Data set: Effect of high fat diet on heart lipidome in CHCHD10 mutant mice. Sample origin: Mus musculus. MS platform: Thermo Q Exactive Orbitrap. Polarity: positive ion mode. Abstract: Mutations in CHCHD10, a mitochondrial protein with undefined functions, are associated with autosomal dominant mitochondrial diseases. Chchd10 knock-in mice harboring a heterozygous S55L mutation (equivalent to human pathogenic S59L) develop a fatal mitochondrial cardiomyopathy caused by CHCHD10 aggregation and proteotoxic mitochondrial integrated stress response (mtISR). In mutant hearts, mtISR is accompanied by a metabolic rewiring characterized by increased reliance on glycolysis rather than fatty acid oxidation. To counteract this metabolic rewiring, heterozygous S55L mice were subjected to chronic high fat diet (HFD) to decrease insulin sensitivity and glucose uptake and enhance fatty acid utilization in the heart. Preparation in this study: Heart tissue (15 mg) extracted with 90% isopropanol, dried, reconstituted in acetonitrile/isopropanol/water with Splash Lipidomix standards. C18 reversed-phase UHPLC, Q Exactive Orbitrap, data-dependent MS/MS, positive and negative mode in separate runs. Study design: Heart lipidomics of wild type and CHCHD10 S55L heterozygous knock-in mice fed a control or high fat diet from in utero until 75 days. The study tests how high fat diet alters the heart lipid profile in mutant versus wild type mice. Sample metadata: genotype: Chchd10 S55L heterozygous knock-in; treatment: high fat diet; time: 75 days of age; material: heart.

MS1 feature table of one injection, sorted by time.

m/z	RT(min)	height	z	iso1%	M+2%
460.279	6.90	1.9e6	1	24	5
672.421	6.90	8.5e5	1	34	8
482.262	6.90	6.7e5	1	25	-
570.456	6.90	4.3e5	1	33	-
694.428	6.92	7.2e5	1	42	20
370.368	6.96	9.4e5	1	24	-
847.946	6.96	3.2e5	3	100	-
649.364	7.00	6.2e5	1	41	13
478.389	7.00	3.5e5	1	27	-
440.373	7.02	4.8e5	1	30	-
468.308	7.04	5.6e5	1	23	-
464.313	7.06	4.3e6	1	25	4
486.295	7.06	9.9e5	1	24	-
508.277	7.08	3.5e5	1	28	-
846.548	7.10	6.7e5	1	49	28
676.454	7.10	6.5e5	1	41	-
678.470	7.10	5.6e5	1	39	-
808.568	7.12	7.3e5	1	50	10
420.332	7.12	6.8e5	1	27	-
311.258	7.14	7.9e5	1	21	-
830.552	7.14	3.3e5	1	46	-
638.402	7.16	3.7e6	1	33	8
546.353	7.16	2.3e6	1	27	5
624.387	7.16	7.5e5	1	32	12
562.328	7.16	5.7e5	1	28	-
660.384	7.16	3.3e5	1	33	-
804.537	7.18	3.4e5	1	50	-
844.532	7.20	3.4e5	1	49	-
511.318	7.22	4.7e5	1	30	-
563.265	7.24	7.3e5	1	39	-
270.315	7.24	6.6e5	1	21	-
550.387	7.26	4.6e5	-	-	-
610.408	7.28	8.8e5	1	34	7
806.552	7.28	5.3e5	-	-	-
472.399	7.30	2.9e6	1	30	5
480.405	7.30	2.8e6	1	32	-
377.266	7.30	5.4e5	1	28	-
566.383	7.30	4.9e5	1	34	-
438.378	7.30	3.4e5	-	-	-
587.349	7.32	4.2e5	1	33	-
326.378	7.32	4.2e5	1	23	-
498.414	7.38	1.3e6	1	38	-
582.340	7.38	3.7e5	-	-	-
596.354	7.40	9.3e5	1	26	-
554.176	7.42	8.5e5	-	-	-
371.101	7.42	6.3e5	-	-	-
648.422	7.42	5.9e5	-	-	-
564.324	7.44	1.7e6	-	-	-
608.392	7.44	1.6e6	-	-	-
615.343	7.44	7.5e5	-	-	-
805.026	7.44	5.9e5	-	-	-
1085.688	7.46	3.7e6	1	66	32
1070.216	7.46	2.8e6	-	-	-
543.342	7.46	1.1e6	2	100	-
1112.704	7.46	1.1e6	-	-	-
1074.192	7.46	9.2e5	2	127	-
550.827	7.46	8.8e5	2	75	-
690.468	7.46	8.7e5	-	-	-
1058.718	7.46	7.6e5	2	161	-
780.556	7.46	6.2e5	-	-	-
568.335	7.46	5.2e5	-	-	-
808.032	7.48	2.6e6	2	96	-
482.324	7.48	1.9e6	-	-	-
561.815	7.48	9.7e5	-	-	-
850.522	7.48	5.7e5	-	-	-
506.359	7.50	3.0e6	1	34	-
614.340	7.50	2.0e6	-	-	-
552.328	7.50	5.6e5	-	-	-
626.296	7.50	4.2e5	-	-	-
1154.691	7.52	1.4e6	1	53	-
549.360	7.52	9.1e5	-	-	-
680.448	7.52	8.8e5	1	40	-
565.328	7.52	8.1e5	-	-	-
1112.203	7.52	5.8e5	-	-	-
666.309	7.52	5.8e5	-	-	-
546.395	7.52	4.9e5	-	-	-
487.278	7.52	4.4e5	-	-	-
341.304	7.52	4.2e5	-	-	-
550.386	7.53	4.6e6	1	30	-
631.329	7.53	1.6e6	1	37	-
679.474	7.53	1.2e6	-	-	-
678.469	7.53	1.0e6	-	-	-
608.323	7.53	9.7e5	1	41	-
374.362	7.53	9.6e5	-	-	-
623.349	7.53	8.9e5	-	-	-
687.278	7.53	6.4e5	-	-	-
828.602	7.53	5.0e5	-	-	-
630.306	7.53	4.3e5	-	-	-
788.542	7.55	6.4e5	-	-	-
647.302	7.55	4.2e5	-	-	-
809.577	7.55	3.8e5	-	-	-
691.275	7.55	3.3e5	-	-	-
584.473	7.57	3.7e5	1	34	-
420.332	7.57	3.3e5	-	-	-
662.439	7.59	5.1e5	1	35	-
482.405	7.59	3.2e5	-	-	-
830.552	7.61	1.0e6	1	55	-
649.364	7.61	6.8e5	-	-	-
784.577	7.63	6.0e5	1	47	-
300.289	7.65	9.1e5	1	18	-
694.464	7.69	3.3e6	1	40	10
666.470	7.71	1.3e6	1	38	12
376.318	7.73	4.3e5	-	-	-
636.423	7.73	3.6e5	1	47	-
314.341	7.75	4.9e6	1	21	2
716.446	7.75	8.0e5	1	38	10
670.510	7.75	3.9e5	1	37	-
594.275	7.75	3.2e5	-	-	-
650.438	7.77	2.2e6	1	45	8
740.551	7.77	1.0e6	1	46	8
354.336	7.77	9.3e5	1	25	-
1027.668	7.77	9.2e5	1	53	14
1005.687	7.77	6.2e5	1	49	14
542.261	7.77	6.1e5	-	-	-
814.557	7.77	5.2e5	1	44	25
832.567	7.77	4.8e5	1	50	-
854.552	7.77	4.5e5	1	38	-
812.542	7.77	4.0e5	-	-	-
672.420	7.77	3.7e5	1	38	-
856.568	7.77	3.6e5	1	57	-
985.622	7.79	3.5e6	1	52	17
520.280	7.79	3.1e6	1	25	8
464.313	7.79	1.9e6	1	31	5
341.305	7.79	1.6e6	1	25	-
1007.603	7.79	1.5e6	1	62	16
580.360	7.79	5.9e5	1	30	-
1001.589	7.79	5.4e5	1	50	22
1023.572	7.79	4.4e5	1	57	-
526.288	7.81	2.8e6	1	27	5
1029.585	7.81	6.2e5	1	54	22
336.326	7.81	5.9e5	1	26	-
588.258	7.81	4.1e5	1	32	-
566.276	7.81	3.8e5	1	29	-
852.536	7.81	3.5e5	1	54	-
566.381	7.83	1.3e6	1	36	7
611.266	7.85	3.2e5	1	32	-
828.538	7.87	1.1e6	1	47	-
496.420	7.87	3.5e5	1	27	-
696.525	7.89	1.4e6	1	38	10
326.305	7.89	1.3e6	1	22	-
626.483	7.91	3.3e5	1	43	-
664.455	7.95	1.3e6	1	35	-
538.387	7.95	4.2e5	1	33	-
457.329	8.03	4.8e5	1	29	-
480.405	8.03	3.6e5	1	31	-
652.500	8.05	1.4e6	1	41	9
625.365	8.05	1.3e6	1	33	7
508.377	8.05	8.2e5	1	28	5
647.347	8.05	4.0e5	1	40	-
651.381	8.07	1.3e6	1	34	7
454.389	8.07	7.6e5	1	29	5
673.363	8.07	3.5e5	1	36	-
703.539	8.07	3.2e5	1	46	14
608.474	8.24	1.2e6	1	35	8
678.470	8.28	5.0e6	1	41	9
538.387	8.28	2.6e6	1	28	6
510.392	8.30	1.6e6	1	30	6
431.384	8.32	1.5e6	1	24	4
408.308	8.32	1.4e6	1	24	-
282.279	8.32	9.7e5	1	20	-
424.282	8.32	6.5e5	1	27	-
430.364	8.32	3.6e5	1	23	-
700.452	8.34	4.1e5	1	47	-
563.349	8.36	3.5e5	1	30	-
885.367	8.38	5.4e6	1	60	18
902.394	8.38	4.7e6	1	60	18
930.425	8.38	2.6e6	1	59	19
907.349	8.38	2.2e6	1	63	19
986.488	8.38	1.2e6	1	69	24
923.323	8.38	7.7e5	1	65	26
929.405	8.38	3.3e5	-	-	-
790.558	8.40	4.2e6	1	46	13
972.472	8.40	7.9e5	1	66	21
812.541	8.40	7.2e5	1	47	-
702.470	8.40	3.2e5	1	50	-
564.447	8.42	1.2e6	1	28	6
836.600	8.44	1.1e6	1	47	15
509.345	8.44	5.0e5	1	31	-
526.410	8.44	4.0e5	1	37	-
856.569	8.44	3.8e5	-	-	-
386.325	8.46	1.3e6	1	23	-
757.648	8.46	4.4e5	1	41	14
774.527	8.46	3.4e5	1	49	27
456.405	8.48	5.2e6	1	30	5
482.420	8.48	4.4e6	1	31	5
448.296	8.48	4.2e5	1	23	-
488.311	8.50	1.7e6	1	23	4
510.293	8.50	5.5e5	1	24	-
706.501	8.50	4.3e5	1	45	11
531.366	8.50	3.4e5	-	-	-
704.485	8.50	3.3e5	1	47	-
520.421	8.63	5.4e5	1	32	-
326.378	8.69	1.8e6	1	24	3
834.584	8.73	7.4e5	1	41	-
874.580	8.73	6.4e5	1	55	-
468.345	8.73	4.1e5	1	25	-
790.558	8.75	5.3e6	1	49	13
312.362	8.75	1.3e6	1	24	-
812.541	8.75	1.1e6	1	50	-
408.308	8.75	9.8e5	1	21	-
